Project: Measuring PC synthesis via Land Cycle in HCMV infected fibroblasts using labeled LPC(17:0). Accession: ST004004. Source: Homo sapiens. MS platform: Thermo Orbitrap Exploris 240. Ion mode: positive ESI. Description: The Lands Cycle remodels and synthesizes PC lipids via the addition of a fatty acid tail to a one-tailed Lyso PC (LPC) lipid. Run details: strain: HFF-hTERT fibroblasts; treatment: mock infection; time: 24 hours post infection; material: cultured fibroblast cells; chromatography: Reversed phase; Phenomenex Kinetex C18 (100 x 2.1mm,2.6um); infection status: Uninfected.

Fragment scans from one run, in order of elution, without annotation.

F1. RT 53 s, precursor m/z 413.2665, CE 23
  m/z (Th)  intensity
  413.2671        100
  282.1397         18
   53.0423         18
  161.2022         16
  156.0922         16
  398.7722         15
   70.9698         14
  298.3727         14
   51.9863         13

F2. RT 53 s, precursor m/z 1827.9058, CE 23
  m/z (Th)  intensity
  797.6230        100
 1774.3175         88
 1478.6187         83
 1595.5813         80
 1391.7944         79
  650.8021         78
 1365.7423         78
  310.9571         77
 1652.7018         75
 1437.1451         74
 1225.5526         73
  168.1963         73
  203.1055         73
  571.4171         71
  192.3443         70

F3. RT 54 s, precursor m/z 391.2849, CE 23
  m/z (Th)  intensity
   88.9781        100
  158.5982         98
  126.6231         94
  107.8000         92
  154.4910         92
  277.3853         91
  215.2902         90
   60.7495         89
   87.5499         89
  148.4437         88
  111.1714         86
  139.6938         84
   52.6275         82
  140.6420         81

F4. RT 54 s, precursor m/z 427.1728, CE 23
  m/z (Th)  intensity
  427.1714        100
  228.9392         18
   64.9733         15
   82.0521         14

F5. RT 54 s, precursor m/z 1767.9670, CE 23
  m/z (Th)  intensity
  152.2004        100
  867.6748         98
  285.6832         97
  508.6946         96

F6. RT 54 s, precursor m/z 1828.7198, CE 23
  m/z (Th)  intensity
  644.2908        100
 1600.8911         90
  884.0115         87
  177.2594         84
  203.0705         82
  167.8351         72
  176.0375         67
  169.9236         67
  163.1031         66
  247.7861         65

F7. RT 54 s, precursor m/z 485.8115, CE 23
  m/z (Th)  intensity
   57.7283        100
  113.1883         94
  135.8941         90
   54.0333         88
  362.4689         86
   52.9803         86
   61.4497         85
   74.4238         85
   61.6477         84
   69.4412         82
  105.3937         81
   53.5707         79
   54.5442         76

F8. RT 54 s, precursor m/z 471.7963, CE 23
  m/z (Th)  intensity
   64.0079        100
  150.1989         90
  435.3336         89
  458.1352         84
   77.9440         80
  353.2568         79
  129.9721         75

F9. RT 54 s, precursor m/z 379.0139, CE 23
  m/z (Th)  intensity
  104.0941        100
  122.8795        100
   96.0045         96
  159.8912         88
   84.0414         82

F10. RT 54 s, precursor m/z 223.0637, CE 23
  m/z (Th)  intensity
  223.0640        100
   75.8836         17
  218.0704         16
  161.8510         14
  139.8694         13

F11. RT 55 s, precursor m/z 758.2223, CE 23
  m/z (Th)  intensity
  299.0616        100
  429.0880         60
  503.1076         44
  359.0287         40
  355.0700         36
  415.0362         33
  281.0515         26
  239.0952         15
  221.0846         12
  225.0441         11
  167.0555         10
  341.0176          9
  149.0449          9
  758.2230          7
  122.8754          6
  613.6053          5
  104.0182          5
  676.9751          5
   80.9479          5
  138.1114          5
  203.0700          5
  263.0856          5
  504.1048          4
  151.1819          4

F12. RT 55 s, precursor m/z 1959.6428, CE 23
  m/z (Th)  intensity
  923.6846        100
  625.4069         83
  527.9138         79
  409.0660         76
  497.0538         75
 1317.8900         75
  395.0468         70
  156.1821         69
  600.1517         68
  163.3204         67
  272.8075         62

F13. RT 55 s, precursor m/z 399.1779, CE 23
  m/z (Th)  intensity
  399.1776        100
   87.9323          3
  221.9324          2
   67.9318          2
  325.1813          2
  225.2099          2
  278.7713          2

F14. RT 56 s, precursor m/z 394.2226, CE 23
  m/z (Th)  intensity
  261.7958        100
  108.1193         97
  224.0375         86
  117.0786         83
  127.8719         81
  207.0186         81
  134.9548         79
  362.0929         79

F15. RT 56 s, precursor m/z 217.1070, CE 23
  m/z (Th)  intensity
  217.1067        100
  155.0702         31
  169.0490         16
  153.8924         15

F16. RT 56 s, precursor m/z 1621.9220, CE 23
  m/z (Th)  intensity
  497.2902        100
 1482.1432         96
 1081.8735         84
  305.5005         83
  484.2345         81
 1597.6188         80
  897.9023         79
  174.2711         78
 1156.2157         70
  158.0916         67

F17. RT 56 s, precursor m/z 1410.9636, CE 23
  m/z (Th)  intensity
  202.0657        100
  444.8224         56
 1148.7004         54
  319.8308         52
  379.4496         52
  397.3702         51
  180.2120         49

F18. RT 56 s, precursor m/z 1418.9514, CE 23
  m/z (Th)  intensity
 1345.9280        100
  514.8527         99
  531.4219         97
  167.8785         95
  975.1412         95

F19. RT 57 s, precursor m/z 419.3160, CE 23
  m/z (Th)  intensity
  196.0680        100
   51.5068         94
  220.8526         94
  368.7980         87
  305.5352         86
   54.8015         84
   91.5522         80
   98.1635         80
  138.6507         79

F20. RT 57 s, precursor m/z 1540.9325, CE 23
  m/z (Th)  intensity
  568.4799        100
  431.3938         87
  202.1494         85
 1386.7080         81
  306.1350         79
  608.3203         73

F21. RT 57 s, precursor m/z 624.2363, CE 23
  m/z (Th)  intensity
  238.6269        100
  248.2669         95
   84.7728         94
   81.7339         94
   75.7174         90
   87.8390         89
   91.6711         87
   93.4074         86
  217.1008         84
   70.1490         84
  599.2515         83
   99.5555         81

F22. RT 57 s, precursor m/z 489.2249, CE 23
  m/z (Th)  intensity
  489.2247        100
  266.9836          9
  134.0886          8
   79.9590          8
  311.0145          8
   89.1153          7
  256.7242          7
  249.7333          7
   54.0292          7

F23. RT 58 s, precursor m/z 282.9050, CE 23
  m/z (Th)  intensity
  214.0383        100
  261.0889         76
  115.9132         74

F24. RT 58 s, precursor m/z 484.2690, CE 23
  m/z (Th)  intensity
  484.2742        100
  447.8539         52
  460.0878         51
  358.0815         41
  268.1294         39
  104.0470         37

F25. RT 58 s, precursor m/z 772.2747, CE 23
  m/z (Th)  intensity
  708.9551        100
  322.1814         97
  621.0262         94
  369.1225         93
  234.0223         91
  652.0913         87
  504.9358         80
  273.9778         76

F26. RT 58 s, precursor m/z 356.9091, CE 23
  m/z (Th)  intensity
   91.0572        100
  142.0262         78
  287.0081         74
   53.9634         64
  272.0061         62
  122.9695         62
  175.2231         60

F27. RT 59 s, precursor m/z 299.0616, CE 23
  m/z (Th)  intensity
  299.0616        100
  136.9996         48
  225.1280         46
  108.0858         43
  103.9654         42
   70.9078         40
  132.1392         33

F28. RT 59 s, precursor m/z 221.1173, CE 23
  m/z (Th)  intensity
  221.1171        100
   90.9767         29
  137.1789          7
  178.9565          6

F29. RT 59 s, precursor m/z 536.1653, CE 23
  m/z (Th)  intensity
  299.0618        100
  415.0371         46
  281.0515         33
  503.1065         28
  191.0190         25
  316.2724         23
   85.0619         22
   78.0797         22
  514.6576         22
  457.4606         22
  193.2456         21
  257.9042         21
  401.4260         20

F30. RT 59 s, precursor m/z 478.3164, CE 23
  m/z (Th)  intensity
  261.3268        100
  344.2945         94
  100.8707         92
  100.9562         73

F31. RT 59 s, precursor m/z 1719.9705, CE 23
  m/z (Th)  intensity
  852.0575        100
 1480.8961         94
  489.3153         91
 1187.3763         86
  308.9086         84
 1378.0625         81
  415.7367         77
  476.0721         75

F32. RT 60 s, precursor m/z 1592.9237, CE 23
  m/z (Th)  intensity
  664.4597        100
  293.5210         99
  272.5615         97
  356.7705         91
 1055.3199         87
  281.9983         77
  154.4375         74

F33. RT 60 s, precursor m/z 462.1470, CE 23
  m/z (Th)  intensity
  202.0654        100
  275.6121         60
  163.5814         59
   73.8006         56
   54.4279         55
  185.2611         53
   51.2646         53
  246.7449         52
   72.2323         52
  119.7279         52
  225.0156         49

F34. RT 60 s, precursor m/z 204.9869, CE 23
  m/z (Th)  intensity
  204.9870        100
   88.9783         19

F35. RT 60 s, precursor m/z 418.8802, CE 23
  m/z (Th)  intensity
   74.7161        100
   84.3597         97
  271.3451         84
   51.6032         83
  132.9483         82
  153.8484         75
  158.1802         70
   53.3838         69

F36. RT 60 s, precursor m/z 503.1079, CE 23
  m/z (Th)  intensity
  299.0620        100
  415.0369         99
  167.0555         44
  281.0520         43
  380.3209         31
  315.2754         28

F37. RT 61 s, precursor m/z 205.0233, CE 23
  m/z (Th)  intensity
  205.0234        100
   88.9781         24
   63.9165          9

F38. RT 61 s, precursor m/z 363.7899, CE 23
  m/z (Th)  intensity
  202.0655        100
   82.0742         63
  248.0180         62
  200.8888         59
  157.0113         52

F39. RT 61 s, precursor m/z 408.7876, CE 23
  m/z (Th)  intensity
  318.7921        100
  181.0699         93
  120.9088         89
  324.2970         87
  156.0114         85
  341.8044         80
  115.8676         79
  133.1722         77
  359.1609         77
  338.7090         74
  122.0966         72

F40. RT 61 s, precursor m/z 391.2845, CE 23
  m/z (Th)  intensity
  211.1991        100
  139.5632         95
  181.7684         90
  270.5467         90
   57.9725         89
  178.2566         88
  117.0754         82
  173.6393         82
   57.8559         81

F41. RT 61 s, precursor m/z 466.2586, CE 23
  m/z (Th)  intensity
  243.9149        100
   51.0022         97
  223.2790         94
  232.8179         94
  447.4933         89
   73.0677         88
  254.2213         84
  181.9804         83
  143.0322         79

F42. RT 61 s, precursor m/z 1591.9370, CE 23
  m/z (Th)  intensity
 1213.7040        100
  186.6669         79
  186.5648         76
  150.8034         75
 1473.6837         74
  595.0204         70
 1047.4852         69
 1236.8103         69
  316.0657         61

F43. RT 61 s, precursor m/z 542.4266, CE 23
  m/z (Th)  intensity
  228.9353        100
  409.4040         88
  276.2070         84
  385.8308         83
  105.0336         81
  485.2910         78
  149.0628         75
  270.9590         75
  202.0152         74
  133.0863         72

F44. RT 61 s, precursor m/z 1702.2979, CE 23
  m/z (Th)  intensity
  584.6024        100
 1486.1768         99
  843.0331         92
  441.6634         91
  278.2722         88
  177.8744         88
 1105.5823         87
 1093.9562         79

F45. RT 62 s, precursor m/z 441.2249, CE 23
  m/z (Th)  intensity
  441.2247        100
  145.0695          5
  137.6849          5
   66.7085          5
  148.7627          5
  302.6060          4
   81.3726          4
  239.3411          4

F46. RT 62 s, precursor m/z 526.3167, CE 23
  m/z (Th)  intensity
  279.2243        100
  223.0604        100
  239.0931         96
   66.9328         92
  130.1167         88
   90.0162         86
  366.7786         85
  137.1007         80

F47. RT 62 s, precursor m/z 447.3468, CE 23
  m/z (Th)  intensity
  429.1447        100
  238.2917         76
  345.2588         71
   67.0558         68
   80.9167         65

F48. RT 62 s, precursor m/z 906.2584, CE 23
  m/z (Th)  intensity
  429.0888        100
  355.0686         53
  228.9352         50
  190.8368         32

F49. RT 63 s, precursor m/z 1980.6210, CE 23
  m/z (Th)  intensity
 1035.4860        100
  752.3431         84
  574.1102         83
  388.4523         83
  184.4593         79
  533.2070         70
  150.2410         69
  274.6160         62

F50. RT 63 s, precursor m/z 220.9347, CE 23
  m/z (Th)  intensity
   90.9765        100
   72.1224         18
   64.8015         18
  133.3032         18
   77.6319         18
   96.5636         18
   79.5445         18
   87.1797         16
  126.5863         16
   91.6865         15
   89.6567         14

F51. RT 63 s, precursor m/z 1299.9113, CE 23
  m/z (Th)  intensity
  202.0886        100
  265.3273         66
  666.2543         54
  909.7900         53
 1212.9329         51
 1215.3925         51
